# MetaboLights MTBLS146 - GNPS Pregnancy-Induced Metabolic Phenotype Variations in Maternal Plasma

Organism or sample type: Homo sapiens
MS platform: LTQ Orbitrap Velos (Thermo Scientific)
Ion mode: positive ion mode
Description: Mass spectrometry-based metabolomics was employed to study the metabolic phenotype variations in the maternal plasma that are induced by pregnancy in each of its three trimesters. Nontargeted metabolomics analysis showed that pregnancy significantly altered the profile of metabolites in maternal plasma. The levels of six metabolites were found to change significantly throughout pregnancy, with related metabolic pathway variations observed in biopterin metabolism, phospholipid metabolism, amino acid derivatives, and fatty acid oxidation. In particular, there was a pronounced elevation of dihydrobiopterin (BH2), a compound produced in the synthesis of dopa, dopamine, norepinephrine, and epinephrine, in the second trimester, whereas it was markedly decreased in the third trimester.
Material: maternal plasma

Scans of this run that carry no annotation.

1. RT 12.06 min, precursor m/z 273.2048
#MZ,Abund
111.129,397
129.090,644
142.025,110
143.081,7505
161.082,10000
215.247,215
217.217,116
227.224,313
228.236,287
230.251,202
231.252,160
241.162,1725
242.213,123
245.207,125

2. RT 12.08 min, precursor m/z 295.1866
#MZ,Abund
171.171,525
183.065,9360
222.947,576
232.911,10000
233.946,465
250.251,624
251.056,912
252.160,875
262.321,748
263.188,2133
264.202,773
265.211,1456
277.288,3704
280.286,596

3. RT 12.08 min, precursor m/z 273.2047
#MZ,Abund
111.137,371
129.147,692
143.050,8242
161.065,10000
215.127,208
216.197,298
227.194,196
228.172,294
229.192,280
230.252,266
241.182,1787
242.306,220
243.186,188
255.246,221

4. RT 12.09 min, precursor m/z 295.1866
#MZ,Abund
183.153,6670
218.969,427
223.057,440
232.921,10000
233.890,506
238.234,446
249.136,835
251.037,588
253.228,456
265.062,875
267.208,749
276.067,498
277.274,2815
280.338,651

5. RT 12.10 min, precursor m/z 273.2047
#MZ,Abund
129.050,613
143.080,7461
161.062,10000
215.256,287
216.219,171
227.157,403
228.203,294
229.129,228
230.158,381
231.259,187
241.110,1641
242.198,134
243.074,139
255.291,246

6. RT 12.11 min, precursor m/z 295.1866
#MZ,Abund
183.104,5933
218.856,651
223.273,431
232.942,10000
238.245,850
240.257,325
250.283,765
251.027,620
253.270,376
263.322,1086
265.298,949
266.236,324
277.334,3052
279.349,485

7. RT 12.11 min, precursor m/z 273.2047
#MZ,Abund
111.078,316
129.047,565
143.073,7666
161.067,10000
215.166,318
216.216,243
227.180,304
228.181,244
229.180,384
230.234,269
231.215,182
241.230,1636
242.286,166
255.254,276

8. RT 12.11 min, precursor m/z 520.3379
#MZ,Abund
185.101,190
258.186,154
337.378,132
443.344,172
502.414,10000
503.077,5850

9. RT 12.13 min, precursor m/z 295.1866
#MZ,Abund
183.106,6035
218.973,474
223.054,356
232.895,10000
233.952,525
237.272,537
249.279,348
250.891,1228
252.246,518
263.208,1832
264.306,737
265.156,800
267.203,404
277.296,3271

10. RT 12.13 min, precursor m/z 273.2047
#MZ,Abund
111.144,330
129.055,505
143.060,7339
161.110,10000
215.195,287
228.131,291
229.181,364
230.233,228
241.217,1722
242.247,165
243.073,217
255.216,178
259.112,229
263.923,155

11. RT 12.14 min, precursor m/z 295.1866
#MZ,Abund
183.053,5459
218.947,531
232.901,10000
233.837,896
239.225,296
245.267,280
251.085,693
259.279,375
262.297,484
263.276,1542
264.237,623
265.115,1031
267.207,514
277.296,2324

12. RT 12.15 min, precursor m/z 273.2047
#MZ,Abund
111.068,340
129.084,822
143.092,7046
161.087,10000
215.195,383
217.172,286
227.183,273
228.165,343
229.162,325
230.224,311
240.054,255
241.168,1964
245.198,351
255.262,285

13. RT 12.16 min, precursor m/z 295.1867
#MZ,Abund
183.077,4485
232.938,10000
233.937,493
237.264,535
249.299,383
250.266,668
251.071,604
252.261,388
262.301,438
263.204,1560
264.312,688
265.231,886
267.317,403
277.293,2079

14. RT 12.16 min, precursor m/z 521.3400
#MZ,Abund
185.138,376
258.241,130
502.651,10000
503.391,3086
504.023,203

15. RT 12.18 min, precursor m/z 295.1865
#MZ,Abund
183.081,4700
218.996,303
223.082,271
232.907,10000
233.945,521
251.093,491
252.196,410
253.297,275
262.143,354
263.246,1503
264.244,409
265.165,680
277.252,2092
280.318,296

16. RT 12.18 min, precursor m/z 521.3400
#MZ,Abund
185.115,721
258.254,317
337.418,152
443.357,170
461.308,141
503.467,10000
504.187,319

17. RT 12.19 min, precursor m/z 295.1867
#MZ,Abund
183.087,3335
199.241,236
219.086,526
232.957,10000
233.993,514
237.232,523
238.216,338
250.278,261
251.117,944
253.303,277
263.280,1304
265.170,821
266.282,250
267.279,324

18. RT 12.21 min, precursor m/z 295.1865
#MZ,Abund
183.090,3606
223.098,303
232.885,10000
233.903,564
237.292,348
238.241,315
251.060,953
252.209,539
263.253,1802
264.314,818
265.213,983
266.327,261
267.289,385
277.309,2006

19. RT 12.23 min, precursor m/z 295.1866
#MZ,Abund
183.076,2505
218.835,219
232.895,10000
233.864,405
245.230,225
249.231,323
251.143,771
252.174,260
263.244,1128
264.179,423
265.152,720
266.185,286
267.254,425
277.283,1901

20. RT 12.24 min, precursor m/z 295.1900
#MZ,Abund
183.059,1813
218.883,292
232.861,10000
233.861,749
237.217,191
238.218,199
251.081,682
259.056,172
263.280,807
264.284,184
265.023,518
266.099,191
267.254,201
277.212,1348

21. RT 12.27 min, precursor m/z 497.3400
#MZ,Abund
185.137,536
258.231,127
478.668,10000
479.584,6074
480.310,118

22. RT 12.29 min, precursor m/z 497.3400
#MZ,Abund
185.182,402
258.278,104
478.732,10000
479.670,5117

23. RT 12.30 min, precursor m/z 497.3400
#MZ,Abund
185.096,1081
258.207,269
419.336,151
479.355,10000

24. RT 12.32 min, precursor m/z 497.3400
#MZ,Abund
184.085,10000
185.082,793
258.180,157
479.359,9307
480.090,373

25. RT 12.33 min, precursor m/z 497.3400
#MZ,Abund
185.102,333
478.653,10000
479.414,2664

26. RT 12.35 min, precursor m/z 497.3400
#MZ,Abund
185.083,687
258.172,197
313.382,120
419.371,125
479.583,10000

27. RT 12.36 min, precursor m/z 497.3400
#MZ,Abund
184.093,10000
185.083,859
258.193,176
419.411,108
479.377,9990
480.045,428

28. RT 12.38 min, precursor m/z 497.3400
#MZ,Abund
184.104,10000
185.084,784
258.281,183
479.398,8047
480.054,356

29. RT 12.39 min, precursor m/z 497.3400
#MZ,Abund
185.090,309
478.670,10000
479.425,2886

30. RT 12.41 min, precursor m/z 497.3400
#MZ,Abund
185.089,316
478.669,10000
479.404,2832
480.072,137

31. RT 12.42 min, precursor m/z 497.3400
#MZ,Abund
184.099,10000
185.078,754
258.159,197
479.342,8203
479.988,405

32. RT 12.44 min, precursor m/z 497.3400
#MZ,Abund
184.091,10000
185.072,800
258.229,188
419.449,113
479.430,8516

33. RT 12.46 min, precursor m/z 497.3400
#MZ,Abund
184.111,3035
185.092,230
478.651,10000
479.439,2651

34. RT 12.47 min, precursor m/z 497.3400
#MZ,Abund
184.049,5088
185.022,616
478.360,10000
479.308,6646
479.934,270

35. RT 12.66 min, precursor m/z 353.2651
#MZ,Abund
177.113,2340
181.200,1971
281.187,3972
293.039,9727
295.259,2131
307.219,5020
308.296,4277
309.096,4072
310.245,5112
311.164,2771
321.378,8203
322.802,9717
325.003,6646
335.383,10000

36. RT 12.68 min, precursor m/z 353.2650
#MZ,Abund
293.170,7441
297.129,2510
297.996,1901
307.256,2281
308.308,8809
309.145,8540
310.261,3767
311.207,2776
317.294,1989
321.376,5586
322.380,2517
323.145,10000
325.253,5923
335.408,8091

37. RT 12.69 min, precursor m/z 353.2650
#MZ,Abund
175.124,1520
281.310,2297
291.055,1510
293.185,8252
294.194,2480
307.281,3015
308.269,4861
309.078,8794
310.031,2338
311.247,3655
320.309,2944
321.229,4282
323.074,10000
325.176,9023

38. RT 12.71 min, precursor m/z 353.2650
#MZ,Abund
281.236,2174
293.040,9829
295.101,2374
297.220,3779
307.335,4419
309.265,9634
310.372,5454
311.288,2317
323.087,10000
324.087,2062
325.190,7671
335.269,9409
341.133,2159
351.277,1831

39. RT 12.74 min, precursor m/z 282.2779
#MZ,Abund
125.158,378
135.164,699
142.169,378
149.114,1029
151.174,392
163.161,862
165.215,399
177.176,579
184.205,464
191.190,424
198.153,478
212.213,407
247.306,7827
265.327,10000

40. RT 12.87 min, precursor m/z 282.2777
#MZ,Abund
109.140,4451
123.165,3579
125.136,3828
128.152,3411
135.158,6245
149.127,10000
163.185,7354
165.204,3484
170.172,3311
177.167,4702
184.207,4011
191.193,5049
198.234,3511
212.247,4661

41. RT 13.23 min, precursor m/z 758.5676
#MZ,Abund
478.356,3950
479.333,1189
496.343,10000
497.329,3237
498.323,417
502.322,7510
503.327,2756
504.322,602
520.301,1913
521.320,690
575.511,2223
576.479,1029
577.491,283
698.533,234

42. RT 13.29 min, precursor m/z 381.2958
#MZ,Abund
210.104,4697
269.094,7075
321.226,4365
323.341,3943
324.308,3025
325.259,2896
335.257,8013
336.326,6235
337.330,3691
349.341,10000
351.280,2629
363.348,6831
364.152,3547
381.297,5679

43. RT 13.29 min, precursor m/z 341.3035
#MZ,Abund
103.109,1193
109.138,10000
137.180,5674
139.184,1249
153.144,1184
165.205,1703
173.131,1039
179.186,1270
187.201,1677
201.164,1864
215.236,1842
229.221,1459
309.322,1816
323.288,1499

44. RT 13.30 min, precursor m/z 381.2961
#MZ,Abund
235.076,2323
269.088,5278
291.061,2446
297.288,2505
309.309,2319
319.077,3369
321.367,9731
325.212,3562
335.400,8574
344.668,2830
349.277,10000
351.300,4802
372.295,4612
381.298,4124

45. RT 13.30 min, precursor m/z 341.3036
#MZ,Abund
109.131,2659
123.148,2142
125.140,417
137.165,1456
139.170,303
151.154,693
165.193,471
173.170,267
187.163,424
193.172,276
201.240,434
215.212,457
285.359,10000
309.271,493

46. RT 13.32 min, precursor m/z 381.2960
#MZ,Abund
210.051,2355
269.137,4705
291.242,3884
292.882,4824
321.313,8379
322.283,2311
323.189,3191
325.235,3413
336.251,6831
337.241,2681
349.207,10000
351.222,1957
359.861,2148
372.443,3047

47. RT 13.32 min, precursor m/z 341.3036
#MZ,Abund
109.142,10000
111.142,6060
125.080,1969
135.120,1420
137.155,5415
151.171,3328
165.185,1748
187.145,1794
193.162,1395
201.170,1663
215.258,1920
229.210,1501
309.350,1992
323.368,1646

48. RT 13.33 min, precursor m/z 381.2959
#MZ,Abund
199.134,2544
269.162,2223
281.287,2720
307.377,2214
325.253,1666
335.174,4658
336.366,5542
337.363,6187
349.368,10000
350.668,4856
351.336,3130
363.273,8486
364.293,1802
372.353,1793

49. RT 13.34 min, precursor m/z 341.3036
#MZ,Abund
109.132,2771
111.114,1802
123.131,2483
137.148,1481
149.191,307
151.134,724
165.209,487
179.168,373
187.111,394
201.175,490
215.184,410
267.292,2542
285.350,10000
309.308,375

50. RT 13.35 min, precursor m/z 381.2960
#MZ,Abund
210.152,2515
279.297,2568
283.305,2371
307.264,2764
321.277,7749
325.106,2949
333.916,2664
335.237,5894
336.291,3875
345.281,2357
349.384,10000
350.323,3582
351.014,3140
363.293,9038

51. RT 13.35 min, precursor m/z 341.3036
#MZ,Abund
103.138,1139
109.142,10000
123.167,9038
125.169,1797
137.175,5303
149.184,1198
151.195,2800
153.192,1360
187.154,2273
193.203,1256
201.174,1432
215.226,1925
309.304,1957
323.326,1311

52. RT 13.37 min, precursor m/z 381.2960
#MZ,Abund
210.126,3591
237.051,1732
269.143,4280
291.212,1863
320.010,2147
321.277,10000
325.255,2416
335.324,5835
337.419,1587
338.206,2218
345.375,1841
348.390,1299
349.218,5044
363.245,8926

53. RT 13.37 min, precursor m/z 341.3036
#MZ,Abund
103.059,377
109.129,2837
111.109,1597
123.105,2445
125.122,533
137.128,1530
151.140,654
187.073,496
201.156,391
215.187,447
229.159,497
249.282,830
267.284,2390
285.343,10000

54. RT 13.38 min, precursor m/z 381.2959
#MZ,Abund
210.065,1564
269.152,2783
283.347,3550
305.326,1942
321.287,10000
323.087,1782
325.181,1530
335.408,5063
336.327,7236
337.188,2576
345.387,3804
348.332,1625
349.267,4827
372.073,1586

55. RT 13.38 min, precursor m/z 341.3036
#MZ,Abund
109.103,2456
111.124,1523
123.120,2294
125.151,428
137.119,1437
165.122,458
179.198,344
187.135,437
215.190,380
229.227,352
249.279,936
267.268,2622
285.342,10000
309.330,433

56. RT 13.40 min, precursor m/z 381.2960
#MZ,Abund
210.127,2457
235.068,1477
268.878,3120
307.354,1589
319.903,1416
321.376,10000
325.204,3013
335.307,6841
336.348,7617
347.228,1343
349.224,9751
353.364,2195
363.381,8882
365.417,2014

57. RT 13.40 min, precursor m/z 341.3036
#MZ,Abund
109.137,2479
123.139,1970
125.127,431
137.109,1265
151.122,630
165.171,542
187.113,310
193.122,271
201.158,380
215.215,492
229.262,297
267.321,2300
285.339,10000
285.999,296

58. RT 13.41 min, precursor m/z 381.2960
#MZ,Abund
161.101,1454
189.154,1570
235.156,1499
269.147,3931
279.098,1538
283.320,4314
293.247,1538
307.356,1790
321.355,10000
322.171,3611
323.312,3120
325.244,3975
335.325,8452
336.396,4358

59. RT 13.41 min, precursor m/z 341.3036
#MZ,Abund
109.135,3193
111.145,1650
123.133,2205
137.136,1313
151.113,718
165.148,452
187.125,439
193.197,434
201.142,515
215.174,559
249.292,1140
267.330,2610
285.335,10000
309.282,500

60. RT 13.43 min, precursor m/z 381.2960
#MZ,Abund
223.145,1332
241.290,1307
269.163,2930
283.332,3352
291.248,1715
293.213,1619
320.113,1439
321.352,10000
325.304,3740
335.285,3135
336.381,2084
337.338,1345
345.346,2781
349.228,5391

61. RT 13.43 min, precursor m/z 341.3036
#MZ,Abund
109.129,10000
111.120,6592
123.129,9077
135.152,1353
137.151,5190
151.134,2627
153.160,1149
173.090,1484
187.093,1702
193.185,1278
201.137,1924
215.246,1545
229.248,1680
309.334,2615

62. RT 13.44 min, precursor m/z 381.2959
#MZ,Abund
209.978,1157
237.255,1096
269.065,2783
309.337,1362
321.234,10000
325.311,2362
335.257,4883
336.105,2881
337.266,1498
338.179,2209
345.293,2224
349.271,5298
352.763,1337
362.395,1241

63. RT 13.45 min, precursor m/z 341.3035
#MZ,Abund
103.071,1389
109.147,10000
123.134,8521
125.149,1787
137.175,6567
149.167,1307
151.178,3005
187.160,1890
193.170,1366
201.160,1549
215.256,1921
229.231,1548
309.361,2351
323.366,1498

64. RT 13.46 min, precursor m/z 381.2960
#MZ,Abund
210.007,1220
269.169,4229
303.093,1116
321.279,8125
325.243,4084
335.197,2866
336.278,1617
337.090,1317
345.270,2220
349.218,5347
351.081,1460
363.334,10000
364.296,1190
372.092,1268

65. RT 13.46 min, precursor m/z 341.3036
#MZ,Abund
109.127,2700
111.140,1628
123.108,2173
125.121,487
137.154,1575
151.162,779
165.166,440
179.198,405
201.158,444
215.244,461
249.272,999
267.310,2505
285.351,10000
309.335,672

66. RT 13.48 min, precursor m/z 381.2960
#MZ,Abund
210.229,1069
269.205,2308
283.349,1846
321.361,7993
322.135,1238
323.354,2448
325.349,1726
335.352,2323
348.666,2355
349.426,5640
353.359,1208
363.402,10000
367.221,1047
372.100,1488

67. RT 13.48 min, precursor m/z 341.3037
#MZ,Abund
109.144,2600
111.137,1562
123.149,2266
137.159,1477
151.176,786
165.160,479
179.195,406
187.126,439
201.141,438
215.220,432
267.329,2439
285.341,10000
309.354,777
323.341,449

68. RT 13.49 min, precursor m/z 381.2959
#MZ,Abund
189.214,1142
213.177,1225
269.094,2061
283.350,2236
321.293,9795
325.366,4856
335.343,4910
336.211,2390
337.327,3093
349.363,4221
351.421,1409
353.273,1272
363.359,10000
365.301,1097

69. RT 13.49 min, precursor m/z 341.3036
#MZ,Abund
103.103,1575
109.150,10000
111.148,6240
123.132,8623
125.118,1776
137.158,5073
151.150,2988
187.157,1674
201.237,1536
215.163,1560
249.282,3723
267.316,9263
309.324,3538
323.361,1554

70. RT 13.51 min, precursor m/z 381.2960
#MZ,Abund
241.259,1366
269.204,4573
283.308,5454
307.220,1262
311.280,1785
321.263,10000
322.131,1553
325.241,2407
335.277,7178
336.323,3826
337.185,1848
345.379,2205
349.381,6250
351.025,1737

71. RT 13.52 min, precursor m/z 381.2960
#MZ,Abund
210.033,848
211.192,1080
241.246,800
269.268,1957
283.311,2307
291.222,1105
307.214,827
321.332,6221
325.211,2456
335.294,3206
336.214,2114
349.324,5659
363.373,10000
364.204,1078

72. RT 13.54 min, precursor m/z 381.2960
#MZ,Abund
210.064,1175
269.067,3418
279.319,1309
305.353,1057
321.285,6885
322.245,965
325.273,2590
335.292,3733
336.287,2844
345.254,2952
349.312,4214
350.661,1384
363.343,10000
372.329,1748

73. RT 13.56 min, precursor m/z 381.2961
#MZ,Abund
173.154,1383
195.144,1776
269.214,4001
283.293,3926
291.222,2756
297.355,1736
305.254,1771
321.315,10000
325.311,3235
335.273,5713
336.380,3374
337.231,1871
345.402,4673
349.258,6050

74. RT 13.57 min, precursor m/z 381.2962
#MZ,Abund
210.077,1098
269.024,2991
283.340,3291
297.248,1450
321.236,5542
325.212,2338
335.403,3467
336.345,1859
337.323,1245
345.422,3123
349.302,7046
351.208,1036
353.342,1115
363.307,10000

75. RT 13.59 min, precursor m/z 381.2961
#MZ,Abund
269.098,2534
283.295,3704
291.302,1400
311.362,944
321.230,10000
323.062,1138
325.098,1595
335.205,3662
336.283,3540
338.161,1477
345.149,2637
349.138,5342
350.208,981
363.359,6953

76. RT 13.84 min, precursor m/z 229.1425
#MZ,Abund
71.012,240
111.116,689
129.102,3911
141.172,356
147.104,4558
185.108,304
186.163,298
187.129,1085
193.134,1470
197.094,907
199.030,1033
201.113,438
211.118,10000
212.070,289

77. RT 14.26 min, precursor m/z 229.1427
#MZ,Abund
101.135,246
111.141,701
129.102,3784
141.154,441
147.092,4700
173.149,209
185.045,337
187.141,529
193.177,1188
197.054,985
199.066,906
201.108,409
211.199,10000
212.179,233

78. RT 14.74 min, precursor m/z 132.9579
#MZ,Abund
87.045,1216
88.060,585
88.964,10000
90.066,240
100.052,103
101.069,6621
102.948,238
105.130,797
115.065,151
119.020,202

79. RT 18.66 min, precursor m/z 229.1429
#MZ,Abund
111.089,645
116.999,151
129.104,3611
147.086,4526
183.088,191
185.004,130
187.117,110
193.141,1316
197.031,437
199.006,242
201.113,163
211.161,10000

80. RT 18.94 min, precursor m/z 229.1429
#MZ,Abund
111.084,652
129.101,3508
141.124,408
147.125,4187
183.103,153
193.202,1118
197.070,411
199.025,228
201.086,141
211.137,10000

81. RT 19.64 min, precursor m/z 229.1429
#MZ,Abund
71.027,192
111.114,708
129.101,3167
141.100,482
147.096,4321
183.006,125
185.150,137
193.084,1241
197.065,405
199.068,116
201.131,105
211.181,10000
